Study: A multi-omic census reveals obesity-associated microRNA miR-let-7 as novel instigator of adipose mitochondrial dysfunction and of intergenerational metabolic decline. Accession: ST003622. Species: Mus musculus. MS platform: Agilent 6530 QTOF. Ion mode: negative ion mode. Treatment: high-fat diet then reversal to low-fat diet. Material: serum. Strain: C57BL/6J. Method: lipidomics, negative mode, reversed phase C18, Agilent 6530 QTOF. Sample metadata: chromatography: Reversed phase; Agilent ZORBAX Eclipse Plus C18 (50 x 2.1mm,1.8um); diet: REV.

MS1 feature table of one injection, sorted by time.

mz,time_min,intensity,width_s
813.010,11.07,1.2e3,8
447.027,11.07,2.2e3,4
471.033,11.07,1.6e3,45
197.965,11.07,1.1e3,10
155.004,11.08,2.9e3,3
307.032,11.10,1.9e3,30
553.029,11.10,1.5e3,2
160.062,11.10,1.2e3,9
261.141,11.10,1.2e3,17
827.007,11.10,1.1e3,15
113.074,11.11,2.2e3,7
325.188,11.11,2.1e3,14
203.033,11.11,1.8e3,33
523.007,11.11,1.6e3,22
529.015,11.11,1.3e3,3
469.275,11.11,1.2e3,3
365.267,11.11,1.1e3,7
930.980,11.11,1.1e3,13
309.178,11.12,3.1e3,70
134.050,11.12,1.7e3,49
441.257,11.12,1.5e3,55
217.126,11.12,2.3e3,7
339.202,11.12,1.6e3,32
373.207,11.12,1.2e3,4
732.991,11.13,1.1e3,19
294.184,11.14,1.6e3,8
949.004,11.14,1.3e3,6
611.011,11.14,1.2e3,24
225.032,11.15,1.9e3,2
423.143,11.15,1.7e3,7
240.102,11.16,1.9e3,6
403.125,11.16,1.6e3,6
142.118,11.16,1.5e3,9
381.234,11.16,1.4e3,9
337.234,11.17,2.6e3,21
375.185,11.17,1.9e3,6
239.001,11.17,1.8e3,41
489.287,11.17,1.6e3,50
378.106,11.17,1.2e3,5
282.255,11.17,2.7e3,38
269.251,11.17,2.0e3,7
179.062,11.17,1.8e3,25
397.229,11.17,1.5e3,55
202.041,11.17,1.4e3,5
581.029,11.17,1.4e3,4
306.220,11.17,1.3e3,20
419.241,11.17,1.3e3,4
378.103,11.17,1.3e3,5
401.143,11.17,1.2e3,5
554.014,11.17,1.2e3,16
256.239,11.18,2.9e3,56
240.983,11.18,2.1e3,56
299.147,11.18,1.5e3,3
474.405,11.18,1.3e3,43
376.105,11.19,2.9e3,48
400.149,11.19,2.8e3,66
241.220,11.19,1.7e3,15
553.034,11.19,1.5e3,13
171.100,11.19,1.3e3,2
266.154,11.19,1.2e3,25
377.099,11.19,1.1e3,15
990.981,11.19,1.1e3,11
338.234,11.19,1.1e3,7
421.161,11.20,2.6e3,67
731.022,11.20,2.0e3,6
269.248,11.20,1.8e3,13
340.126,11.20,1.4e3,10
489.292,11.20,1.3e3,11
203.104,11.20,1.2e3,21
777.010,11.21,1.5e3,90
581.396,11.21,1.2e3,31
769.004,11.21,1.1e3,8
297.089,11.22,1.5e3,16
365.267,11.22,1.2e3,25
311.172,11.22,3.0e3,47
581.036,11.22,1.6e3,35
367.360,11.22,1.6e3,33
958.972,11.22,1.2e3,25
382.140,11.22,1.2e3,3
379.091,11.22,1.1e3,4
297.153,11.23,1.4e3,27
401.137,11.23,1.4e3,22
381.228,11.24,1.7e3,4
359.190,11.24,1.3e3,10
271.090,11.24,1.3e3,10
551.228,11.24,1.3e3,4
113.994,11.24,1.2e3,5
155.009,11.25,2.9e3,9
288.016,11.25,2.4e3,5
499.036,11.25,1.8e3,7
717.030,11.25,1.2e3,10
319.234,11.26,2.6e3,37
356.969,11.26,1.8e3,135
373.205,11.26,1.4e3,8
419.238,11.26,1.2e3,10
650.993,11.26,1.1e3,24
473.402,11.27,3.4e3,53
352.216,11.27,2.0e3,46
198.982,11.27,1.6e3,3
340.129,11.27,1.5e3,31
